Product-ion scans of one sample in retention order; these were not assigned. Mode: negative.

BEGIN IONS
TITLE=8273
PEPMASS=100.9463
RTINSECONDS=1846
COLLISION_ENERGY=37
72.2689 1
76.0155 1
84.9515 5
100.9463 100
END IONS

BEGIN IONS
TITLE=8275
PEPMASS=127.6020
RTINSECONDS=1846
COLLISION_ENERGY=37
50.1339 100
52.1778 85
72.7126 83
75.6899 80
98.0225 86
109.6598 95
END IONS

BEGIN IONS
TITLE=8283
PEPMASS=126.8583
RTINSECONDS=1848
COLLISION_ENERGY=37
126.9053 100
127.0516 1
END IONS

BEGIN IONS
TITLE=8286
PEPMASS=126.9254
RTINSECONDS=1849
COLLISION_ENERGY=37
126.9052 100
127.0516 1
END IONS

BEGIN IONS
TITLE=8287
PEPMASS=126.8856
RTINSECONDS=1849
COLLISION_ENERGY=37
126.9053 100
127.0514 1
END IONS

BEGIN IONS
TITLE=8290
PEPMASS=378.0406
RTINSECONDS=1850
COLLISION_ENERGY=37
64.9917 41
107.8491 42
112.9859 100
241.0600 41
271.2935 41
359.3457 44
END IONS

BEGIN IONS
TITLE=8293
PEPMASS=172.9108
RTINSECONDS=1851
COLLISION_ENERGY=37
60.2914 4
68.8053 4
74.7818 4
75.0089 100
91.9605 4
110.7869 4
123.7131 4
154.9479 39
END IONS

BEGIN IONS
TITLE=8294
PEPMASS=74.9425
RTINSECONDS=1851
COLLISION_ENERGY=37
72.9933 100
74.9418 8
END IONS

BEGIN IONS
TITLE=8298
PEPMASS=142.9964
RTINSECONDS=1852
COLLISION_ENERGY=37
53.3940 5
61.7185 5
68.9696 6
71.2646 32
75.0089 100
82.9874 5
97.2473 5
END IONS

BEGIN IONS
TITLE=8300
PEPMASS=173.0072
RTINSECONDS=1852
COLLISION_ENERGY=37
75.0089 100
111.0821 3
154.9479 31
168.7950 3
END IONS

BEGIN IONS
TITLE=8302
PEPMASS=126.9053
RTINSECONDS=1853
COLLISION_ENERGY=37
126.9053 100
END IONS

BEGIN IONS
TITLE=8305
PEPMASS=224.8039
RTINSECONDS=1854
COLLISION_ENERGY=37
126.9053 100
224.8031 6
END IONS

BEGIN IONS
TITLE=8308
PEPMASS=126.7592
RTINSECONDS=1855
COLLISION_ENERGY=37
126.9053 100
END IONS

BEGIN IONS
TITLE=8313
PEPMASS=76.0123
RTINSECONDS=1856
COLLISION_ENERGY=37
56.3981 12
71.2691 76
72.1472 13
76.0122 100
END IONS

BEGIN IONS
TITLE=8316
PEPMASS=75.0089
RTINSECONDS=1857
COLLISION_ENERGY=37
72.9934 7
75.0090 100
END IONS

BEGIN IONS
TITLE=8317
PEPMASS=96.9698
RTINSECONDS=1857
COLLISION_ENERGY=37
57.5477 8
63.8173 7
78.9593 100
96.9699 11
END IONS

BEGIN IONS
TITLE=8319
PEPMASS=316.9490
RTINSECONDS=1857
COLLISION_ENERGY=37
112.9860 27
126.9054 100
END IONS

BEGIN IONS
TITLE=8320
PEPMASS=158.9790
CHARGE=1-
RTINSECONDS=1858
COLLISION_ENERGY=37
61.9827 9
74.5604 7
85.5087 7
102.9889 50
130.9840 100
135.7045 7
END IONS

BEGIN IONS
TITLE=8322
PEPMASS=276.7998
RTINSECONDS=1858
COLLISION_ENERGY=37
126.9054 100
276.8001 90
END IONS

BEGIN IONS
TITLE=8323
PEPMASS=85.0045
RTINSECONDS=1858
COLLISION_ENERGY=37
68.7219 37
71.3644 100
79.0936 32
80.5170 29
85.0048 73
END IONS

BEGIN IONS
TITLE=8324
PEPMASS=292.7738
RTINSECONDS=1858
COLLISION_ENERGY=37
77.4341 8
88.2584 8
90.9485 8
125.4886 9
126.9053 100
292.7737 19
END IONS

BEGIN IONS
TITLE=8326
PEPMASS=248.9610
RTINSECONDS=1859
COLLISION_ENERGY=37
57.9873 3
98.9492 100
112.9861 73
126.9054 15
END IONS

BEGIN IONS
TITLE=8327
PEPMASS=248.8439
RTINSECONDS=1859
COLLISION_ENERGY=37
82.9616 5
98.9493 100
112.9860 70
126.9055 8
248.8438 10
END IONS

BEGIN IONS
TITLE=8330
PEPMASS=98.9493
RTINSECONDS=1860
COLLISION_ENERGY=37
82.9544 5
98.9493 100
END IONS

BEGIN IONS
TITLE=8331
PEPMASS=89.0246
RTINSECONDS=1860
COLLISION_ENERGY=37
57.4379 19
72.5973 26
83.5363 22
89.0248 100
END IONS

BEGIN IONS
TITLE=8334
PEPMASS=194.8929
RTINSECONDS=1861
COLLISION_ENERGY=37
126.9052 100
194.8925 4
END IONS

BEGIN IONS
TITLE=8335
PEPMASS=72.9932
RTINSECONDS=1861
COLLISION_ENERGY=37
53.4849 75
53.7730 67
61.0183 79
61.5474 76
64.4676 77
72.9936 100
END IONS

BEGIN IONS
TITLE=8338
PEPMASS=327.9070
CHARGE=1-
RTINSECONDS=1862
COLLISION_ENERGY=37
51.1133 5
72.0156 11
75.5527 6
100.4182 4
111.7053 4
115.4386 5
126.9053 100
128.4825 5
163.3273 5
END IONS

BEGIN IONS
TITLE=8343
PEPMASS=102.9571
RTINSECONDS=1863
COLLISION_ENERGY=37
57.0344 23
59.0138 100
93.0913 20
END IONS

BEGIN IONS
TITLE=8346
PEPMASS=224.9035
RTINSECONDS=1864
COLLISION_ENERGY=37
126.9053 100
224.9041 3
END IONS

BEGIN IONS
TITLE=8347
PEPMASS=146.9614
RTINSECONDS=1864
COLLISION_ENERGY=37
72.3951 100
125.9287 48
END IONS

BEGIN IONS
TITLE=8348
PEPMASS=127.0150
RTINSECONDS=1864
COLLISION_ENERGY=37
126.9055 100
127.0484 1
END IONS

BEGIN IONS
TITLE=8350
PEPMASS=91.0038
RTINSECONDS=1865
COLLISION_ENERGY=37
72.3938 100
END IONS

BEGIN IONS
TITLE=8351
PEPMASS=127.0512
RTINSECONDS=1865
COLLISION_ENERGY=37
126.9053 100
127.0517 1
END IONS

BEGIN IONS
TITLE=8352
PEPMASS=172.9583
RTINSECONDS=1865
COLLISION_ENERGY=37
59.4449 4
75.0089 100
75.2916 3
81.4906 3
100.6641 5
109.2983 5
150.0629 4
154.9476 41
END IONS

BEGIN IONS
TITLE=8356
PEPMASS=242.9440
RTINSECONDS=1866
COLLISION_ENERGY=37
72.0910 2
72.9467 4
77.9826 3
118.9664 19
146.9615 61
174.9566 100
END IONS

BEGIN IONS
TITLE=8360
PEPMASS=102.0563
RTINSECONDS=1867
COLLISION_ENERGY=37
72.8647 99
102.0564 100
END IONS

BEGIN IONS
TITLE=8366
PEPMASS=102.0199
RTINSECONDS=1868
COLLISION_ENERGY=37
57.6026 100
90.5590 99
END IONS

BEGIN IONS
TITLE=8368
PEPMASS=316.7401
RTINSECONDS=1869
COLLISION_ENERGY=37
112.9861 4
126.9053 20
316.7402 100
END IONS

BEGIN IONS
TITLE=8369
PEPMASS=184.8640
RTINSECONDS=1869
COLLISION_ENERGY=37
73.0443 6
79.0952 6
118.0114 7
126.9052 100
159.0488 7
184.8645 32
END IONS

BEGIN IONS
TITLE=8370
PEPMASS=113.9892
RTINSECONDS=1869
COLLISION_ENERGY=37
62.9404 100
88.3547 94
END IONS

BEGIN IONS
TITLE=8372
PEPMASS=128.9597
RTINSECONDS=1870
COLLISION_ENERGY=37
51.5244 76
65.3122 83
72.5930 100
83.8265 97
124.7309 74
125.0314 71
END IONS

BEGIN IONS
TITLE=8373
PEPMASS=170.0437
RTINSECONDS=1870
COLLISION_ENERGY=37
60.6423 5
98.4983 4
102.0562 100
END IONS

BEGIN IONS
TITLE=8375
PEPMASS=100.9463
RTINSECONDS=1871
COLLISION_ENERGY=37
54.8989 1
58.0483 1
84.9514 3
100.9464 100
END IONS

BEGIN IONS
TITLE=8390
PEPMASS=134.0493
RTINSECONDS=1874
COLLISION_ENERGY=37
72.2717 7
92.0258 7
107.0364 39
118.4774 4
134.0477 100
END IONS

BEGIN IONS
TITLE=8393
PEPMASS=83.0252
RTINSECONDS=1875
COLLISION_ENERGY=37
59.5779 11
68.7214 9
83.0254 100
END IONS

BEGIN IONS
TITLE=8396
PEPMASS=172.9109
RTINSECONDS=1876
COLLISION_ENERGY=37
70.9703 21
70.9823 4
75.0089 100
154.9477 57
END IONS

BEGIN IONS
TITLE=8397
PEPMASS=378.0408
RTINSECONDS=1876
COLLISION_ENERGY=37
101.1376 44
102.0564 70
112.9858 100
146.9722 47
221.0815 49
END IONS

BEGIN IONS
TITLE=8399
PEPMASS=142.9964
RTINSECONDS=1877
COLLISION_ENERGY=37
53.6984 4
63.2914 5
63.8766 5
72.3990 6
75.0089 100
96.9769 4
101.0527 5
111.2948 4
130.5443 4
134.3344 4
END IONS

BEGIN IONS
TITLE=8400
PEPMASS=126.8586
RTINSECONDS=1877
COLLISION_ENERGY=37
126.9052 100
END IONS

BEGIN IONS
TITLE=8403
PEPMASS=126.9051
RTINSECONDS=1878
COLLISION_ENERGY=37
126.9054 100
END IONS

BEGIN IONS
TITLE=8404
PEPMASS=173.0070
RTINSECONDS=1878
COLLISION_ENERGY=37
75.0088 100
129.9255 3
154.9473 39
162.0463 4
END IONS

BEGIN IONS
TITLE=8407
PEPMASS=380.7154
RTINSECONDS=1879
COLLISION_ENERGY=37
72.3998 2
126.9052 100
380.7151 14
END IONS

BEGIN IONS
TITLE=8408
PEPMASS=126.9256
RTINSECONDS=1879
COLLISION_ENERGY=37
126.9053 100
127.0494 1
END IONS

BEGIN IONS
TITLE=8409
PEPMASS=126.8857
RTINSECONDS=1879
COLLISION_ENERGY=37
126.9053 100
127.0498 1
END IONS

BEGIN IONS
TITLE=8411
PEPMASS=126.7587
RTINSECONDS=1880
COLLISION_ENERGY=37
126.9052 100
127.0515 1
END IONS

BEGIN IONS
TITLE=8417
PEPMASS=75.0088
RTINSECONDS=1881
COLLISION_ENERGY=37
72.9932 7
75.0089 100
END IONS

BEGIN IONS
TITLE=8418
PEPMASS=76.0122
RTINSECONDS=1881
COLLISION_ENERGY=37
55.7491 13
64.9940 10
69.3805 10
71.2668 19
71.2708 36
73.9963 12
76.0122 100
END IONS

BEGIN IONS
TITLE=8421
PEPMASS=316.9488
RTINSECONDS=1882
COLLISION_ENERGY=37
112.9858 27
126.9052 100
END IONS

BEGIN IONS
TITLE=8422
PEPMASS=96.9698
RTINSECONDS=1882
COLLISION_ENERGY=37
78.9593 100
96.9700 10
END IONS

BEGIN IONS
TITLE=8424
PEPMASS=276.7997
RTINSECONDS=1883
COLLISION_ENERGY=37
126.9053 100
276.7999 79
END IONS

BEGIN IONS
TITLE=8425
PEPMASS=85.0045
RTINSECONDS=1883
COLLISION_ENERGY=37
51.4381 15
52.7760 20
79.8523 16
80.6927 15
85.0044 100
END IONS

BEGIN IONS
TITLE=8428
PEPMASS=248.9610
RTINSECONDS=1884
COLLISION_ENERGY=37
98.9492 96
112.9860 100
163.7990 5
END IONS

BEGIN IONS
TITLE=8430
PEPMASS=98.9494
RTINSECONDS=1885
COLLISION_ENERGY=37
71.6680 1
82.9543 4
98.9493 100
END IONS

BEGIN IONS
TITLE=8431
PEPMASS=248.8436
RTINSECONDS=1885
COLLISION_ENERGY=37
98.9494 93
103.0345 4
112.9861 100
124.8897 5
126.9051 12
140.9248 5
143.1644 5
179.0990 6
180.9230 6
234.2398 7
248.8432 10
END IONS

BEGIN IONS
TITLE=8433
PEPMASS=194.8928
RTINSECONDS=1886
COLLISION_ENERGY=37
126.9054 100
194.8927 4
END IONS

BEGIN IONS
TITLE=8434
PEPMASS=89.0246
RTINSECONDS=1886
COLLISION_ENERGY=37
61.2267 24
72.5972 38
89.0247 100
END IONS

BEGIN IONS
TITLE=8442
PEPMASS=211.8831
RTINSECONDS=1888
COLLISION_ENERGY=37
60.7105 4
61.5368 4
72.4914 6
72.4950 6
100.1915 4
104.1284 4
121.7915 4
126.9053 100
END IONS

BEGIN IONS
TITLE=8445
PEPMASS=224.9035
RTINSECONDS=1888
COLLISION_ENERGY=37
126.9053 100
224.9042 3
END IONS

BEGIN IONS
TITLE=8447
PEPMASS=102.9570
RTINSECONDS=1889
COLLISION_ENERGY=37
59.0138 100
60.1288 66
73.6262 83
81.0138 85
END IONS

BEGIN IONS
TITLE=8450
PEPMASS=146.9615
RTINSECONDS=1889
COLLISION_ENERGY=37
72.3923 100
99.9921 53
109.3922 56
129.2303 56
END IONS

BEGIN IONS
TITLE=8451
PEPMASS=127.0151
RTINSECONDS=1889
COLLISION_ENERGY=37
126.9053 100
END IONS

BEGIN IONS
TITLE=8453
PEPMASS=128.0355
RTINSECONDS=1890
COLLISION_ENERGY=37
72.3923 11
91.4166 6
128.0356 100
END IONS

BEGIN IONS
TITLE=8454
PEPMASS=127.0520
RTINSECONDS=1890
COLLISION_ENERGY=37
126.9054 100
127.0496 1
END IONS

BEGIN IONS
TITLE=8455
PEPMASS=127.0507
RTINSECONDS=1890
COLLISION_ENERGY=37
126.9053 100
127.0498 1
END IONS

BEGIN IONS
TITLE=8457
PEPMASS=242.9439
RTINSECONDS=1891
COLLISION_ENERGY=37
118.9665 24
146.9615 64
173.1351 4
174.9565 100
240.8585 3
END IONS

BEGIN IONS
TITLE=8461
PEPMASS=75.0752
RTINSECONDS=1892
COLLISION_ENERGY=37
72.9933 100
END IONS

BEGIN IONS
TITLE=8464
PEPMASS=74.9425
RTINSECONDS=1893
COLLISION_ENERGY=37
72.9933 100
END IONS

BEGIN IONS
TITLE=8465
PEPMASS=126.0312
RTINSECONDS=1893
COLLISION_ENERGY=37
54.1620 95
56.9518 86
65.4909 84
89.6324 97
119.0164 100
END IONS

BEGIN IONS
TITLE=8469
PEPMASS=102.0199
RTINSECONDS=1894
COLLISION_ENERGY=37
63.4195 100
88.7180 96
END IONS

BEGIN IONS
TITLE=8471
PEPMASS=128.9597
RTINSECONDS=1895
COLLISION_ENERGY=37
55.3873 93
77.8020 92
93.6842 100
END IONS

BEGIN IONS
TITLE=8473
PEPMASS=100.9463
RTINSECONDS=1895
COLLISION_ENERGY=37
84.9515 4
100.9464 100
END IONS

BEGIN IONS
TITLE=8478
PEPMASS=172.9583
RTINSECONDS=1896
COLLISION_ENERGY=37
52.4410 3
53.8079 3
54.1023 3
60.1913 3
71.6995 3
72.6652 4
75.0089 100
154.9479 41
END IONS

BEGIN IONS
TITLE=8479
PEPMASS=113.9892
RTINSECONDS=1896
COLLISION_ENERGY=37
71.1449 72
71.8335 75
71.9860 100
END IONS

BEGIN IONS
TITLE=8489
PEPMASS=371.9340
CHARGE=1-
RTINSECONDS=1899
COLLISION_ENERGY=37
72.3872 3
126.9053 100
END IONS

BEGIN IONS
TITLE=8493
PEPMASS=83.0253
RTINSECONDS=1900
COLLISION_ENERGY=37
72.2671 8
72.2704 14
79.6788 6
83.0253 100
END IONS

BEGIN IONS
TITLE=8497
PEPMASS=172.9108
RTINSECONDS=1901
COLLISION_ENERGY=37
60.9599 3
70.9706 18
75.0089 100
154.9482 48
END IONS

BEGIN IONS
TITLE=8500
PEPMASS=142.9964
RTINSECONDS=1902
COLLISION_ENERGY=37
62.9123 5
71.3628 5
72.2667 5
72.2701 6
75.0088 100
128.0063 5
END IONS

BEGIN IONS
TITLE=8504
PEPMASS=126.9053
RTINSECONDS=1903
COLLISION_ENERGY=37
126.9053 100
END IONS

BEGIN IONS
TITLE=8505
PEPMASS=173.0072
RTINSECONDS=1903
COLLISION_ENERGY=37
75.0088 100
83.8909 3
154.9477 47
END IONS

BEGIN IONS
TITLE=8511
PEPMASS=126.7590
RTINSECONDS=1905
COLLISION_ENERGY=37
126.9052 100
END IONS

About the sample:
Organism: Mus musculus
Acquired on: Thermo Q Exactive Plus Orbitrap
Treatment: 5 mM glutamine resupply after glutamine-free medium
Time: 60 min after glutamine
Genotype: GLS2 knockout
Material: primary hepatocytes
This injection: chromatography: Other; HILICpak VT50 2D column (150 mm x 2.0 mm, 5 µm particle size, Shodex, Japan)
Project: GLS2KO vs WT mouse hepatocytes
